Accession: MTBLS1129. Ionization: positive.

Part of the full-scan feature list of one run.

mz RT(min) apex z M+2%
786.600 10.61 1.5e6 1 -
761.586 10.61 1.5e6 1 -
784.581 10.61 1.1e6 1 -
788.615 10.61 5.2e5 1 -
734.567 10.61 5.0e5 1 4
752.560 10.61 3.2e5 1 -
478.330 10.61 2.9e5 1 4
398.762 10.61 2.5e5 2 -
399.768 10.61 2.2e5 2 -
758.849 10.61 2.0e5 1 -
703.572 10.61 1.9e5 1 -
760.863 10.61 1.8e5 1 -
705.587 10.61 1.7e5 1 6
746.600 10.61 1.4e5 1 13
744.570 10.61 9.7e4 - -
732.555 10.61 9.4e4 1 -
412.777 10.61 8.9e4 2 -
813.682 10.61 8.2e4 - -
778.556 10.61 6.2e4 1 -
504.344 10.61 6.1e4 1 -
411.770 10.61 5.9e4 2 -
772.618 10.61 5.4e4 1 -
395.757 10.61 5.2e4 2 -
506.359 10.61 4.9e4 1 -
319.194 10.61 4.1e4 1 -
410.761 10.61 3.8e4 2 -
814.642 10.61 3.7e4 - -
184.072 10.61 3.6e4 - -
386.762 10.61 3.5e4 2 -
731.605 10.61 3.3e4 - -
750.541 10.61 3.2e4 1 -
371.264 10.61 3.2e4 2 -
372.271 10.61 3.1e4 2 -
603.533 10.61 3.1e4 1 27
463.742 10.61 3.0e4 2 -
742.535 10.61 3.0e4 1 -
98.961 10.62 6.5e4 - -
407.757 10.62 3.0e4 2 -
137.987 10.63 2.0e5 - -
163.991 10.63 4.4e4 - -
165.985 10.63 4.2e4 - -
163.989 10.63 4.3e4 - -
96.962 10.64 1.1e5 - -
131.929 10.64 4.4e4 - -
111.983 10.64 3.3e4 - -
138.994 10.64 2.9e4 - -
172.957 10.64 8.7e4 1 36
258.887 10.64 5.5e4 - -
97.968 10.64 5.1e4 - -
124.086 10.65 4.4e4 - -
128.951 10.66 4.0e5 1 -
169.977 10.66 6.9e4 1 -
158.961 10.68 5.6e4 - -
89.507 10.68 1.1e5 - -
219.899 10.68 2.8e4 - -
130.967 10.69 2.1e5 - -
111.979 10.69 3.0e4 - -
230.889 10.70 8.8e4 - -
271.916 10.71 1.1e5 1 -
276.895 10.71 3.6e4 - -
347.817 10.71 3.4e4 1 -
113.964 10.72 8.1e5 1 -
287.891 10.72 1.4e5 1 -
125.987 10.73 1.5e5 - -
141.960 10.75 2.6e5 - -
154.991 10.75 1.6e5 - -
182.985 10.75 4.7e4 - -
214.919 11.00 8.3e5 - -
84.960 11.00 7.5e5 - -
344.878 11.00 1.5e5 - -
232.930 11.00 9.1e4 - -
298.044 11.00 7.0e4 - -
279.095 11.00 5.5e4 - -
84.960 11.50 7.9e5 - -
214.919 11.50 7.8e5 1 -
474.836 11.50 1.7e5 - -
344.877 11.50 1.4e5 - -
238.886 11.50 8.8e4 - -
298.044 11.50 8.4e4 1 -
232.929 11.50 8.3e4 - -
279.095 11.50 5.7e4 1 -
316.055 11.50 3.3e4 - -
128.019 11.95 3.0e4 - -
